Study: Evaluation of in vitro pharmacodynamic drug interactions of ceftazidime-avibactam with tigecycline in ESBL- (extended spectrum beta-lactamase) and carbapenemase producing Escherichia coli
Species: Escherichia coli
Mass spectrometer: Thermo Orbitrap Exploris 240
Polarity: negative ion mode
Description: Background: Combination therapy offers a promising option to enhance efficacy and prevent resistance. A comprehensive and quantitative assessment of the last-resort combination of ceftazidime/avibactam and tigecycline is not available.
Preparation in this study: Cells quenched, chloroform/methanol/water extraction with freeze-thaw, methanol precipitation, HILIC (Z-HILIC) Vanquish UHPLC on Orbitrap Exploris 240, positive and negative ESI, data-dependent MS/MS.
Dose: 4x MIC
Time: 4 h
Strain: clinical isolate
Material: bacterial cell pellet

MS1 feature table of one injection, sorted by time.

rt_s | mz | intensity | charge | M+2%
149 | 107.0365 | 1.8e5 | - | -
149 | 194.9739 | 1.7e5 | - | -
149 | 92.0255 | 1.3e5 | - | -
149 | 159.0679 | 1.1e5 | - | -
149 | 163.0628 | 1.1e5 | - | -
149 | 133.0522 | 1.0e5 | - | -
149 | 82.0299 | 1.0e5 | - | -
149 | 118.0412 | 9.6e4 | - | -
149 | 148.0518 | 9.1e4 | - | -
149 | 205.9377 | 8.2e4 | - | -
149 | 138.0675 | 7.7e4 | - | -
149 | 107.0446 | 1.6e5 | - | -
149 | 145.0522 | 1.5e5 | - | -
149 | 130.0413 | 1.5e5 | - | -
149 | 157.0522 | 1.3e5 | - | -
149 | 65.9986 | 1.1e5 | - | -
149 | 131.0365 | 8.0e4 | - | -
150 | 673.4631 | 8.8e4 | - | -
152 | 136.8634 | 5.4e5 | - | -
152 | 132.8680 | 2.1e6 | - | -
152 | 374.1728 | 2.0e5 | 1 | -
152 | 245.8452 | 8.0e4 | - | -
153 | 133.9919 | 9.5e5 | 1 | 4
153 | 437.1684 | 1.2e5 | 1 | -
153 | 410.1496 | 1.0e5 | - | -
153 | 182.9217 | 8.2e4 | - | -
154 | 107.0364 | 2.0e5 | - | -
154 | 157.0522 | 1.8e5 | - | -
154 | 130.0412 | 1.6e5 | - | -
154 | 120.0569 | 1.6e5 | - | -
154 | 171.0679 | 1.4e5 | - | -
154 | 186.0788 | 1.4e5 | - | -
154 | 159.0679 | 1.3e5 | - | -
154 | 121.0521 | 8.6e4 | - | -
154 | 144.0569 | 8.2e4 | - | -
154 | 198.0787 | 7.8e4 | - | -
154 | 204.9349 | 7.8e4 | - | -
154 | 173.0836 | 7.5e4 | - | -
154 | 167.8369 | 6.9e5 | - | -
154 | 109.0409 | 4.5e5 | - | -
154 | 132.0569 | 2.3e5 | - | -
154 | 145.0522 | 2.1e5 | - | -
154 | 123.0566 | 9.5e4 | - | -
154 | 147.0678 | 9.2e4 | - | -
154 | 136.0518 | 9.1e4 | - | -
156 | 136.8633 | 5.5e5 | - | -
156 | 264.0298 | 4.2e5 | 1 | -
156 | 338.1978 | 1.1e5 | - | -
156 | 159.1029 | 8.9e4 | - | -
157 | 169.8339 | 6.3e5 | - | -
157 | 173.8293 | 1.1e5 | - | -
159 | 61.9884 | 2.2e6 | - | -
159 | 171.8321 | 2.2e5 | - | -
159 | 94.9951 | 1.1e5 | - | -
159 | 194.8559 | 7.5e4 | - | -
159 | 132.8680 | 2.1e6 | - | -
159 | 136.8634 | 5.3e5 | - | -
159 | 180.9238 | 1.9e5 | - | -
159 | 170.8335 | 1.2e5 | - | -
160 | 185.0821 | 2.3e5 | - | -
160 | 263.1403 | 1.5e5 | 1 | -
160 | 232.7641 | 9.0e4 | - | -
160 | 106.0412 | 2.0e6 | 1 | -
161 | 65.0146 | 1.3e6 | 1 | -
161 | 109.0409 | 4.2e5 | - | -
161 | 107.0365 | 2.9e5 | - | -
161 | 124.0518 | 2.5e5 | - | -
161 | 132.0569 | 2.2e5 | - | -
161 | 145.0522 | 2.1e5 | - | -
161 | 92.0255 | 2.0e5 | - | -
161 | 133.0522 | 1.6e5 | - | -
161 | 130.0413 | 1.4e5 | - | -
161 | 118.0413 | 1.4e5 | - | -
161 | 131.0365 | 1.2e5 | - | -
161 | 65.9986 | 1.2e5 | - | -
161 | 157.0523 | 1.1e5 | - | -
161 | 66.0099 | 1.1e5 | - | -
161 | 159.0679 | 1.1e5 | - | -
161 | 148.0519 | 9.9e4 | - | -
161 | 110.0361 | 9.8e4 | - | -
161 | 67.0303 | 9.6e4 | - | -
161 | 134.0362 | 9.6e4 | - | -
161 | 122.0362 | 8.6e4 | - | -
161 | 147.0679 | 8.2e4 | - | -
161 | 136.0518 | 8.1e4 | - | -
161 | 138.0675 | 7.6e4 | - | -
163 | 121.0297 | 2.0e6 | - | -
163 | 136.8634 | 5.1e5 | - | -
163 | 203.9397 | 2.2e5 | - | -
163 | 194.9740 | 1.8e5 | - | -
163 | 171.0680 | 1.4e5 | - | -
163 | 186.0788 | 9.0e4 | - | -
163 | 205.9376 | 8.7e4 | - | -
163 | 196.9722 | 7.9e4 | - | -
163 | 275.0115 | 7.5e4 | - | -
163 | 73.0296 | 1.0e6 | - | -
164 | 673.9648 | 7.6e4 | - | -
165 | 261.1281 | 1.3e5 | - | -
166 | 403.1842 | 2.4e6 | 1 | 2
166 | 376.1653 | 1.3e6 | 1 | 32
